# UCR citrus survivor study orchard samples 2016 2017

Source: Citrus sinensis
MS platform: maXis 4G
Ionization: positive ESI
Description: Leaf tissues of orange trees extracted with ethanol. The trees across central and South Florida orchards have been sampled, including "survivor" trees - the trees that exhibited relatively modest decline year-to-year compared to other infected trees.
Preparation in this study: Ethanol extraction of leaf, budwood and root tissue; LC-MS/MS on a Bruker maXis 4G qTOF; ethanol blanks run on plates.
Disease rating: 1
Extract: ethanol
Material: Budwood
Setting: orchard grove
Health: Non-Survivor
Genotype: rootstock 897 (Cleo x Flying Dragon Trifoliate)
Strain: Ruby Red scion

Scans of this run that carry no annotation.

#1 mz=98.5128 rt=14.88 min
mz,intensity
96.0098,100
87.0051,98
78.0001,10
95.0131,8
86.0075,6
90.9485,5
97.0121,5
88.0069,3
82.9969,3

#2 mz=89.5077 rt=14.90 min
mz,intensity
87.0048,100
86.0073,8
77.9996,6

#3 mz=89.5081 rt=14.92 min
mz,intensity
87.0050,100
77.9999,5
86.0077,4

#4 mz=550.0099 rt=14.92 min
mz,intensity
526.9931,100
527.4941,21
538.5005,19
133.9699,15
115.9608,11
525.9913,9
527.9975,6
539.0009,5
247.9331,4
113.9623,4
131.9737,4
470.9844,3
526.4969,3
151.9805,3

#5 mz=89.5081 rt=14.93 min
mz,intensity
87.0048,100
86.0078,5
78.0002,5

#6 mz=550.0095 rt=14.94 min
mz,intensity
526.9934,100
133.9705,26
115.9600,22
527.9980,16
527.4968,15
538.4970,14
525.9915,12
321.9249,9
538.9977,5
254.9699,5
538.0031,5
526.4901,4
537.5084,4
517.9995,4

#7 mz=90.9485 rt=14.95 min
mz,intensity
87.0050,100
90.9465,77
78.0014,34
89.0131,20
77.9324,11

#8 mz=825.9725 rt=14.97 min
mz,intensity
269.1334,100
282.8889,100
581.9371,100
263.9064,96
469.9182,96
470.9097,92
696.9333,81
467.9256,77
174.9075,66
333.9522,66
451.9104,64
709.0222,62
817.3185,60
330.9253,57

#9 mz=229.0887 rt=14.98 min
mz,intensity
181.9515,100
163.9420,60
186.9562,51
204.9696,40
229.0872,39
118.9443,17
128.9517,16
136.9544,12
186.9326,12
145.9295,11
135.9487,9
159.9685,9
119.9721,8
182.9548,8

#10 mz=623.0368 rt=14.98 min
mz,intensity
623.0275,100
393.9654,59
245.9360,59
243.9398,51
274.9364,45
265.9427,43
477.9832,39
540.0045,36
531.7558,33
329.9595,26
287.9364,23
575.8707,23
290.9135,22
413.9872,22

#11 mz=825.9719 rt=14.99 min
mz,intensity
825.9604,100
711.9660,22
266.8887,21
823.0228,20
247.9377,18
693.8951,16
222.8972,14
469.9515,14
581.9349,12
629.5657,12
620.0657,12
254.9217,11
581.9648,11
263.8987,10

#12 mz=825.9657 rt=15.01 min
mz,intensity
825.9684,100
337.9065,26
263.8988,26
447.9280,19
265.8990,18
449.9131,17
822.0182,14
693.9494,13
201.9927,12
716.9216,12
266.8815,12
729.0485,12
765.4636,12
581.9371,11

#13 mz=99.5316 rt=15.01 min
mz,intensity
87.0048,100
96.0104,66
90.9483,11
78.0005,10
86.0070,5
97.0112,4
